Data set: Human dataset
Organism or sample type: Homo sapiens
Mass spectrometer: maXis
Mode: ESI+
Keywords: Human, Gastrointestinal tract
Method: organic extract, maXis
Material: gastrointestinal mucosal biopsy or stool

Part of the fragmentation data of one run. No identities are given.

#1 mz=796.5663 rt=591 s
{"mz": [124.9933, 146.9765, 149.1286, 184.0669, 185.0702, 603.5355, 604.5212, 625.4931, 655.5442, 656.5485, 749.4750, 787.5754, 794.5853], "h": [4, 12, 4, 100, 10, 3, 3, 5, 16, 7, 6, 4, 3]}

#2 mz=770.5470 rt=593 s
{"mz": [107.0819, 109.0969, 124.9932, 133.0936, 146.9747, 149.1332, 159.1096, 163.1392, 183.9645, 184.0661, 185.0705, 194.9942, 339.2867, 340.2853, 341.2937, 341.3607, 347.2105, 361.2633, 390.2975, 431.3967, 490.0739, 565.5142, 587.4796, 627.5131, 629.5313, 630.5348, 631.5417, 632.5433, 711.4758, 768.5704, 770.5518], "h": [3, 4, 6, 3, 10, 3, 3, 3, 4, 100, 11, 11, 10, 4, 12, 4, 3, 3, 4, 3, 3, 4, 4, 19, 29, 25, 3, 4, 4, 4, 4]}

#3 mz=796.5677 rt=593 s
{"mz": [124.9952, 146.9753, 184.0672, 185.0687, 186.0716, 612.4917, 625.5126, 653.5187, 655.5425, 656.5516, 657.5601, 749.4791, 750.4901, 786.5752, 787.5710, 794.5896], "h": [4, 10, 100, 6, 4, 3, 4, 3, 18, 9, 4, 8, 3, 5, 4, 3]}

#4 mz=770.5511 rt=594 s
{"mz": [95.0850, 109.0962, 124.9977, 133.0997, 146.9776, 163.1395, 179.1730, 184.0673, 194.9965, 269.2174, 332.2802, 339.2739, 341.2970, 342.3046, 577.5134, 588.5002, 627.5145, 629.5345, 630.5369, 631.5394, 711.5206, 712.4669], "h": [4, 4, 5, 4, 3, 5, 3, 100, 6, 4, 5, 4, 6, 4, 3, 4, 6, 26, 17, 8, 3, 4]}

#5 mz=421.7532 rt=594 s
{"mz": [124.9946, 139.0023, 140.9859, 142.9730, 150.9723, 152.9919, 153.0153, 156.9743, 158.9796, 159.9963, 163.0100, 165.0134, 167.0019, 169.0122, 169.0394, 170.9935, 174.9827, 176.9802, 178.9868, 181.0228, 182.9686, 184.0664, 185.0052, 187.0006, 189.0020, 190.9980, 200.0249, 221.0306, 227.0479, 240.1145, 308.1087, 334.1575, 337.1457, 339.1504, 341.1815, 352.1660], "h": [37, 18, 18, 21, 17, 22, 21, 16, 19, 15, 30, 16, 23, 16, 16, 27, 26, 18, 16, 20, 15, 100, 55, 16, 21, 15, 18, 14, 20, 15, 14, 23, 14, 19, 19, 15]}

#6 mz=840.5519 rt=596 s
{"mz": [64.0957, 97.0992, 104.1032, 117.0649, 133.0653, 146.9758, 184.0674, 185.0708, 207.9890, 305.9741, 323.2170, 348.2090, 389.2881, 411.1670, 415.2522, 421.2640, 555.3800, 577.4907, 578.5155, 579.5167, 580.5229, 603.5264, 653.5262, 654.5786, 655.5496, 656.5500, 656.5980, 657.4875, 657.5564, 658.5696, 698.4009, 778.5938, 781.5053, 837.5875, 837.6578, 838.6619], "h": [3, 3, 3, 4, 3, 5, 100, 16, 5, 5, 3, 3, 3, 3, 3, 3, 3, 5, 3, 11, 4, 4, 8, 3, 21, 13, 5, 5, 8, 4, 4, 4, 6, 5, 4, 3]}

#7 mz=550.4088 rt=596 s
{"mz": [107.0453, 124.9951, 137.0898, 155.0058, 166.0599, 170.9912, 177.0854, 184.0652, 186.9756, 188.9705, 193.0254, 217.0178, 229.0247, 264.2621, 271.1422, 291.0491, 313.3020, 317.0569, 337.1666, 343.1731, 355.1275, 359.7953, 374.2084, 378.4016, 379.4058, 396.4094, 397.4041, 399.2907, 407.8968, 425.3013, 433.8088, 442.2459, 448.3281, 505.2145, 506.3472, 550.4102], "h": [35, 26, 15, 20, 13, 26, 15, 13, 14, 13, 13, 14, 15, 12, 15, 17, 13, 16, 15, 13, 15, 13, 13, 100, 20, 19, 20, 13, 13, 14, 13, 13, 13, 16, 17, 39]}

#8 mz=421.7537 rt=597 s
{"mz": [95.0846, 102.0890, 105.0127, 124.9966, 142.9701, 148.9821, 153.0144, 154.9864, 157.0073, 158.9924, 163.0105, 166.0605, 167.0131, 172.9898, 174.9850, 181.0224, 181.0418, 182.9985, 183.0407, 184.0686, 184.9781, 185.0058, 197.0032, 198.9960, 201.0070, 203.0144, 211.0141, 213.0083, 228.9374, 229.9461, 243.0411, 253.0638, 259.1121, 260.9970, 334.1574, 339.1473], "h": [17, 15, 15, 24, 24, 26, 23, 23, 22, 16, 100, 23, 29, 15, 37, 46, 19, 21, 23, 24, 32, 66, 19, 21, 19, 31, 15, 26, 15, 15, 24, 19, 15, 22, 30, 15]}

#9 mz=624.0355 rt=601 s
{"mz": [331.9542, 393.9705, 455.9807, 475.9947, 477.9896, 540.0059, 558.0176, 622.0292, 624.0310], "h": [3, 4, 4, 4, 6, 15, 7, 100, 3]}

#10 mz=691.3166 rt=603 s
{"mz": [97.1037, 104.1010, 123.0802, 123.1199, 124.9997, 143.1002, 184.0698, 185.0072, 191.1408, 207.0984, 217.1545, 244.2267, 249.9386, 260.0033, 267.3044, 290.2574, 298.9955, 299.2547, 309.0049, 313.2706, 319.3423, 333.2087, 336.0851, 393.1836, 419.3123, 439.1515, 451.2159, 459.6622, 489.1790, 551.5048, 603.3334, 627.4461, 663.4305, 672.3592, 689.3209, 691.3131], "h": [9, 8, 7, 9, 10, 9, 17, 9, 8, 7, 7, 8, 7, 7, 10, 11, 10, 15, 7, 7, 7, 8, 8, 7, 7, 14, 8, 9, 8, 8, 7, 8, 7, 7, 8, 100]}

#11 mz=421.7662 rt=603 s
{"mz": [97.0978, 98.9824, 124.9980, 130.9982, 152.9925, 153.0224, 158.9938, 159.0195, 163.0138, 164.9982, 165.9800, 169.0140, 170.9949, 171.0324, 172.9918, 174.9893, 177.0058, 181.0051, 184.0741, 184.9852, 185.0111, 186.0117, 187.0042, 189.0061, 192.9645, 197.0207, 201.0124, 222.9678, 256.0229, 258.0058, 271.0615, 294.1107, 334.1725, 335.1721, 337.1727, 389.3468], "h": [20, 14, 30, 17, 15, 27, 22, 13, 65, 18, 20, 17, 22, 16, 16, 31, 22, 19, 100, 30, 32, 15, 14, 45, 14, 17, 28, 13, 14, 22, 15, 19, 27, 18, 16, 15]}

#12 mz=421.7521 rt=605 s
{"mz": [106.9856, 109.0952, 124.9946, 140.9789, 142.9732, 153.0141, 156.9776, 156.9984, 163.0107, 164.9907, 165.0110, 166.0614, 167.0054, 167.0309, 170.9911, 174.9840, 179.0031, 181.0200, 184.0659, 184.9806, 185.0083, 188.9987, 191.0334, 197.0366, 199.0166, 200.9881, 213.0399, 239.9876, 264.2580, 293.2914, 313.1259, 334.1573, 335.1433, 336.1703, 337.1630, 339.2297], "h": [21, 32, 56, 22, 24, 23, 28, 21, 100, 27, 66, 30, 28, 21, 82, 46, 46, 39, 71, 41, 39, 51, 22, 23, 33, 24, 34, 25, 24, 27, 22, 54, 35, 32, 27, 26]}

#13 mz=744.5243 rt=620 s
{"mz": [123.1107, 124.9923, 135.0708, 138.0489, 184.0626, 185.0663, 186.0636, 259.1432, 264.2540, 306.2628, 308.2820, 337.2592, 339.2666, 603.5020, 604.5035, 605.5142, 606.5258, 683.4664, 742.5246], "h": [3, 6, 4, 4, 100, 4, 5, 3, 3, 4, 3, 3, 5, 26, 11, 9, 5, 6, 5]}

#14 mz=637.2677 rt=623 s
{"mz": [138.0799, 139.0580, 144.0764, 147.0972, 158.0796, 162.9905, 163.0284, 164.0912, 165.0118, 166.0157, 184.0494, 209.1183, 217.1417, 230.1183, 241.0357, 250.2233, 285.0383, 292.1632, 297.0892, 308.9787, 316.0592, 326.3030, 334.1241, 347.2471, 353.1459, 354.1486, 378.0912, 421.3205, 465.3657, 469.1382, 478.1839, 525.1559, 581.2073, 582.2104, 621.2394, 637.2675], "h": [7, 7, 6, 7, 6, 8, 7, 6, 45, 6, 16, 7, 7, 7, 17, 8, 6, 7, 21, 6, 6, 8, 6, 6, 100, 14, 7, 7, 6, 7, 6, 23, 39, 12, 9, 54]}

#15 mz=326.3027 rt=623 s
{"mz": [60.9855, 98.9440, 103.0671, 114.0760, 125.0826, 149.1204, 150.0031, 158.1295, 161.0247, 161.9214, 165.1419, 167.1261, 172.1447, 174.9413, 180.9950, 186.2201, 193.0935, 214.9970, 215.8625, 227.1638, 228.2071, 233.2072, 233.8646, 236.8763, 238.8567, 243.8522, 248.9169, 256.2321, 257.2350, 258.2319, 262.0792, 285.2430, 286.2617, 307.2237, 310.9384, 326.3027], "h": [5, 7, 6, 7, 7, 7, 6, 6, 5, 6, 6, 6, 5, 6, 5, 5, 6, 6, 8, 6, 6, 5, 6, 6, 6, 10, 6, 68, 7, 10, 7, 11, 5, 6, 5, 100]}

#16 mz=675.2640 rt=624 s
{"mz": [101.0547, 127.9828, 135.1090, 173.9894, 181.0391, 184.0582, 187.9916, 195.9756, 221.1025, 261.2721, 280.2432, 292.2777, 309.0984, 333.0726, 334.6671, 335.1436, 337.1652, 338.1635, 357.1341, 371.1951, 371.2487, 397.2422, 407.1531, 407.1804, 474.5267, 479.2887, 547.8293, 553.4783, 559.0193, 620.2028, 643.2475, 644.2691, 657.2407, 657.2733, 673.4557, 675.2640], "h": [3, 2, 3, 3, 2, 10, 2, 3, 3, 2, 2, 2, 3, 3, 2, 3, 4, 2, 2, 3, 3, 2, 5, 5, 2, 2, 2, 3, 2, 3, 8, 4, 2, 2, 2, 100]}

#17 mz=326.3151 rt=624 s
{"mz": [95.0791, 100.0707, 105.0764, 116.0949, 116.1415, 119.0742, 128.0998, 131.1208, 135.1090, 136.1067, 145.0471, 147.0700, 161.0760, 173.1621, 177.1473, 181.1434, 197.2159, 201.8968, 202.8520, 210.8745, 214.2012, 215.1799, 215.8691, 217.1116, 220.8497, 222.8452, 230.8513, 238.8562, 243.8683, 256.2420, 257.2443, 276.0363, 285.2519, 285.2823, 303.2655, 326.3132], "h": [4, 5, 6, 6, 6, 5, 5, 6, 5, 5, 5, 4, 4, 4, 6, 6, 5, 4, 10, 4, 5, 6, 5, 7, 4, 5, 5, 4, 4, 55, 7, 4, 8, 5, 4, 100]}

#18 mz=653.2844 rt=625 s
{"mz": [161.0189, 165.0171, 175.0029, 225.0515, 227.0600, 228.9853, 235.1291, 255.0570, 258.9944, 269.1217, 281.1090, 283.1211, 297.1005, 311.1145, 335.1443, 337.1631, 353.1588, 354.1628, 361.0893, 367.1735, 386.1863, 391.0714, 422.8388, 444.3775, 447.1288, 486.1716, 525.1729, 541.1681, 581.2278, 582.2387, 597.2326, 598.2245, 637.2906, 638.3029, 639.2853, 653.2846], "h": [5, 4, 5, 4, 4, 3, 2, 3, 4, 2, 6, 2, 4, 6, 4, 3, 6, 3, 2, 7, 3, 3, 3, 3, 6, 3, 6, 3, 6, 3, 8, 3, 5, 2, 3, 100]}

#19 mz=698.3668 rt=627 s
{"mz": [119.0792, 126.0481, 138.0440, 176.9458, 184.0623, 212.1092, 217.1470, 221.1904, 221.2170, 227.1906, 252.2741, 284.2926, 314.1292, 319.1794, 332.1765, 332.2599, 337.2059, 337.2424, 339.2718, 364.2478, 416.0091, 420.2852, 426.2930, 433.1870, 506.3410, 512.4094, 567.2458, 597.2487, 623.3040, 624.3260, 652.1575, 653.3112, 653.4055, 654.3132, 655.3181, 696.3579], "h": [9, 7, 6, 7, 13, 7, 6, 7, 7, 10, 6, 7, 6, 9, 6, 7, 9, 9, 11, 13, 8, 6, 7, 7, 7, 6, 6, 18, 6, 7, 7, 100, 7, 28, 9, 10]}

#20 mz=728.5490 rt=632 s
{"mz": [95.0843, 109.0971, 123.1122, 133.0992, 145.0666, 146.9835, 147.1153, 161.1264, 181.1609, 184.0135, 184.0712, 239.7302, 263.2294, 287.2757, 292.2981, 294.3101, 307.2937, 308.2901, 337.2693, 338.2745, 339.2845, 340.2858, 362.2727, 366.3034, 390.2689, 392.2882, 393.2887, 396.7302, 451.2714, 484.1508, 486.2043, 587.5287, 588.5390, 589.5466, 591.5157, 726.5547], "h": [7, 11, 7, 9, 5, 5, 5, 8, 6, 7, 25, 8, 7, 5, 8, 12, 12, 7, 100, 22, 30, 14, 5, 8, 11, 11, 11, 7, 7, 6, 7, 7, 13, 7, 6, 5]}

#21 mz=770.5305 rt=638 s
{"mz": [120.9620, 133.0953, 146.9720, 163.1422, 184.0623, 194.9919, 205.0864, 264.2548, 339.2719, 341.2867, 627.4963, 629.5132, 630.5211, 633.5433, 711.5057], "h": [3, 4, 9, 3, 100, 4, 4, 4, 7, 5, 5, 20, 14, 6, 7]}

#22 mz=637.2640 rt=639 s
{"mz": [107.0761, 117.1167, 123.1094, 135.1041, 138.0497, 147.1089, 148.1084, 184.0634, 213.0684, 215.1269, 218.2703, 239.0315, 253.1785, 256.1922, 268.0865, 271.1827, 271.2201, 272.2162, 282.2621, 287.1167, 295.0945, 301.1196, 311.0281, 313.2582, 351.1458, 352.1681, 393.0688, 449.1187, 450.1201, 508.7844, 528.1921, 581.2043, 582.2162, 583.2129, 635.3677, 637.2642], "h": [2, 3, 2, 3, 2, 4, 3, 3, 2, 4, 2, 4, 2, 2, 2, 2, 3, 2, 2, 2, 3, 2, 2, 3, 3, 2, 3, 30, 7, 2, 2, 12, 5, 2, 2, 100]}

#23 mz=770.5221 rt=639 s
{"mz": [109.0916, 124.9897, 135.1081, 137.1203, 157.0896, 163.1357, 184.0603, 185.0643, 194.9902, 203.1614, 264.2501, 310.2888, 315.2597, 337.2505, 339.2593, 341.2844, 366.1093, 587.4658, 627.4859, 629.5087, 630.5120, 631.5093, 708.4657, 711.4638, 711.5015, 770.5230], "h": [5, 3, 4, 4, 3, 5, 100, 10, 3, 3, 5, 3, 3, 4, 4, 4, 3, 4, 12, 16, 10, 3, 3, 4, 5, 5]}

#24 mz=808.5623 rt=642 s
{"mz": [124.9950, 146.9772, 184.0679, 185.0710, 603.5208, 604.5178, 605.5264, 625.4995, 626.5020, 749.4896, 750.4924, 751.4976, 808.5620], "h": [3, 49, 100, 4, 13, 5, 3, 27, 13, 23, 11, 4, 32]}

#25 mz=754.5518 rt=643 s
{"mz": [107.0830, 117.0691, 119.0798, 121.0966, 124.9953, 133.0968, 135.1110, 138.0498, 146.9770, 147.1104, 161.1264, 175.1406, 177.1622, 184.0679, 201.1580, 204.0848, 269.2193, 289.2428, 307.2912, 312.3142, 330.2674, 332.2835, 361.2638, 362.1634, 362.2697, 363.2794, 364.2815, 365.2904, 389.2982, 391.3058, 392.2808, 542.4861, 551.4710, 611.5276, 612.5228, 613.5367], "h": [4, 5, 4, 5, 7, 5, 6, 6, 7, 4, 4, 4, 3, 100, 3, 5, 4, 3, 12, 4, 5, 4, 30, 3, 10, 40, 11, 5, 6, 3, 13, 3, 4, 5, 4, 7]}

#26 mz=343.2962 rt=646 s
{"mz": [95.0723, 98.9904, 101.0241, 110.1382, 121.1027, 125.0038, 125.0230, 126.0079, 132.9791, 137.1421, 150.8594, 152.0557, 157.0227, 166.0671, 167.0703, 175.0411, 176.9927, 181.0354, 181.0541, 183.1142, 184.0792, 185.0832, 195.1470, 197.0344, 208.2248, 210.9300, 236.2451, 250.2575, 256.2677, 264.2758, 265.2792, 266.2816, 273.0634, 283.2245, 284.3195, 289.1093], "h": [6, 5, 4, 6, 5, 46, 14, 8, 6, 7, 6, 4, 5, 5, 6, 5, 7, 7, 4, 6, 100, 15, 6, 4, 5, 4, 5, 5, 6, 50, 13, 13, 5, 4, 4, 4]}

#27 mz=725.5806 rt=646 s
{"mz": [66.0850, 91.0549, 119.0868, 131.0901, 146.9864, 147.0191, 164.9929, 184.0779, 185.0800, 185.7924, 203.1842, 245.2344, 264.2804, 280.2680, 307.3035, 337.2837, 338.2862, 339.2987, 390.2843, 392.2976, 502.5176, 520.5278, 542.5056, 542.5699, 543.5120, 544.5138, 545.5205, 587.5492, 622.4958, 666.5048, 667.5065, 668.5131, 668.6246, 706.0277, 725.5781], "h": [3, 3, 4, 3, 27, 3, 4, 39, 5, 3, 4, 3, 3, 3, 3, 29, 4, 6, 3, 5, 4, 4, 100, 7, 34, 7, 4, 7, 3, 78, 25, 9, 3, 4, 47]}

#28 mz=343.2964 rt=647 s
{"mz": [78.9834, 95.0917, 96.0823, 98.9857, 104.1144, 105.0365, 105.0699, 107.0892, 119.8786, 121.8630, 125.0034, 141.0078, 151.1111, 161.1371, 179.1867, 183.8440, 184.0788, 185.0833, 186.0826, 200.0287, 207.1191, 236.2453, 237.2393, 245.2419, 247.2384, 250.2639, 256.2746, 262.9720, 264.1597, 264.2763, 265.2794, 266.2931, 268.2560, 301.1881, 313.2396, 326.2237], "h": [4, 4, 14, 11, 5, 6, 5, 5, 6, 4, 30, 6, 5, 5, 5, 4, 100, 6, 4, 5, 6, 4, 6, 4, 4, 5, 5, 7, 4, 78, 13, 5, 5, 5, 4, 4]}

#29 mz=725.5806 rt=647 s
{"mz": [146.9863, 148.9950, 184.0771, 185.0817, 186.0806, 307.3004, 337.2838, 339.3027, 502.5081, 520.5215, 521.5245, 542.5084, 543.5128, 544.5145, 545.5234, 587.5595, 666.5042, 667.5056, 668.5107, 669.5080, 722.6193, 725.5806], "h": [28, 4, 39, 10, 7, 3, 26, 6, 5, 6, 3, 100, 38, 7, 4, 3, 69, 23, 10, 5, 3, 43]}

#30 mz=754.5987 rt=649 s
{"mz": [97.0676, 109.1026, 121.1033, 125.0036, 131.0857, 133.1084, 137.1352, 146.9863, 157.1056, 168.0669, 173.1370, 184.0790, 186.0798, 203.1834, 247.2473, 294.3226, 307.3060, 308.3104, 330.2892, 332.3128, 361.2867, 362.2930, 363.3017, 364.3069, 389.3138, 392.3048, 573.5100, 611.5643, 613.5732, 614.5775, 667.5044, 697.4936, 725.5839], "h": [5, 5, 7, 4, 3, 4, 3, 8, 3, 3, 3, 100, 7, 3, 3, 5, 9, 3, 3, 3, 22, 3, 40, 5, 4, 10, 3, 3, 7, 5, 3, 3, 3]}
